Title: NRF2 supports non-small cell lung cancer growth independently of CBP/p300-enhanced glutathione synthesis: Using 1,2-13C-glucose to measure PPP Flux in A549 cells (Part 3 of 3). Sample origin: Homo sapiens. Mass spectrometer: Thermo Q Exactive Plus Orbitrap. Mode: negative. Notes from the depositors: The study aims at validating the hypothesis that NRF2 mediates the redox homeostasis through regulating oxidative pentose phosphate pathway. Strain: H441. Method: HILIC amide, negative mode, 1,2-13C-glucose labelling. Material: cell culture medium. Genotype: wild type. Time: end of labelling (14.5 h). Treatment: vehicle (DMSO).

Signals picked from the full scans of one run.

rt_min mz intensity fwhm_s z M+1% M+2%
6.24 116.969 9.6e4 1 - - -
6.24 87.019 8.2e4 7 - - -
6.24 125.899 1.5e5 4 - - -
6.24 140.045 9.5e4 3 - - -
6.25 155.063 9.4e4 3 - - -
6.25 117.928 1.4e6 1 - - -
6.25 76.969 1.3e5 23 - - -
6.25 116.968 1.1e5 2 - - -
6.26 117.018 3.5e5 29 - - -
6.26 125.034 1.9e5 6 - - -
6.26 383.317 1.3e5 5 - - -
6.26 86.023 1.1e5 6 - - -
6.26 288.040 9.9e4 4 - - -
6.26 85.003 9.2e4 4 - - -
6.26 121.040 8.9e4 9 - - -
6.26 155.007 1.1e5 34 - - -
6.27 155.005 2.0e5 2 - - -
6.28 102.018 1.6e5 3 - - -
6.28 283.046 8.4e4 2 - - -
6.28 65.997 8.4e4 8 - - -
6.29 116.933 3.3e5 2 - - -
6.29 116.923 1.0e5 2 - - -
6.30 60.019 1.9e5 2 - - -
6.30 282.545 1.6e5 3 - - -
6.30 125.899 1.6e5 4 - - -
6.30 155.063 1.1e5 4 - - -
6.31 134.035 1.3e5 6 - - -
6.31 155.045 9.3e4 5 - - -
6.31 82.028 2.4e5 3 - - -
6.31 107.024 2.1e5 3 - - -
6.31 139.050 1.2e5 6 - - -
6.31 173.031 8.2e4 4 - - -
6.31 116.933 3.4e5 2 - - -
6.31 60.031 1.4e5 4 - - -
6.31 116.968 1.3e5 4 - - -
6.31 388.812 9.9e4 2 - - -
6.33 60.019 2.1e5 3 - - -
6.33 116.923 1.0e5 4 - - -
6.33 511.090 8.6e4 7 - - -
6.33 123.019 8.3e4 33 - - -
6.33 125.899 1.7e5 4 - - -
6.33 288.291 8.0e4 4 - - -
6.35 76.969 1.2e5 2 - - -
6.35 364.562 8.0e4 3 2 58 -
6.35 365.054 3.5e5 35 2 46 -
6.35 116.933 3.3e5 2 - - -
6.35 99.924 1.8e5 20 - - -
6.36 152.046 9.2e4 12 - - -
6.36 146.965 3.8e5 37 - - -
6.36 61.971 1.9e5 5 - - -
6.36 125.899 1.6e5 4 - - -
6.36 99.019 1.4e5 8 - - -
6.36 60.001 1.3e5 5 - - -
6.36 384.724 1.1e5 3 - - -
6.37 116.886 1.2e5 5 - - -
6.38 282.796 1.3e5 2 - - -
6.39 383.317 1.6e5 3 - - -
6.39 116.923 1.0e5 1 - - -
6.40 62.003 1.9e5 3 - - -
6.40 155.063 1.1e5 4 - - -
6.40 121.040 9.4e4 1 - - -
6.41 255.196 8.1e4 5 - - -
6.41 116.933 3.2e5 2 - - -
6.41 116.968 1.1e5 4 - - -
6.41 116.923 1.1e5 2 - - -
6.41 172.949 8.8e4 8 - - -
6.42 329.030 1.5e5 57 - - -
6.42 125.899 1.5e5 2 - - -
6.42 76.969 1.3e5 3 - - -
6.42 566.097 8.2e4 4 - - -
6.43 68.013 9.3e5 2 - - -
6.43 116.034 1.6e5 9 - - -
6.43 282.545 1.6e5 2 - - -
6.43 88.003 8.1e4 11 - - -
6.43 116.886 1.2e5 3 - - -
6.44 61.971 1.8e5 3 - - -
6.44 116.933 3.3e5 2 - - -
6.44 60.019 2.0e5 2 - - -
6.44 386.869 1.1e5 2 - - -
6.45 125.899 1.5e5 3 - - -
6.46 60.031 1.4e5 3 - - -
6.46 155.063 9.2e4 3 - - -
6.46 62.003 1.7e5 3 - - -
6.46 116.968 1.1e5 3 - - -
6.46 116.923 9.5e4 4 - - -
6.47 137.026 8.7e4 2 - - -
6.48 61.971 2.0e5 3 - - -
6.48 99.924 1.8e5 3 - - -
6.48 155.007 1.2e5 17 - - -
6.48 164.512 8.4e4 8 - - -
6.48 116.933 3.6e5 2 - - -
6.48 76.969 1.2e5 3 - - -
6.49 134.046 5.7e5 46 - - -
6.49 116.886 1.4e5 3 - - -
6.49 116.923 1.0e5 5 - - -
6.50 377.396 2.9e5 11 - - -
6.50 125.899 1.6e5 5 - - -
6.50 384.389 1.5e5 7 - - -
6.50 172.949 8.7e4 4 - - -
6.51 142.016 1.7e5 4 - - -
